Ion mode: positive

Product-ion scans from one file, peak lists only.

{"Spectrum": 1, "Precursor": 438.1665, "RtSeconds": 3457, "x": [438.1665], "height": [1000]}
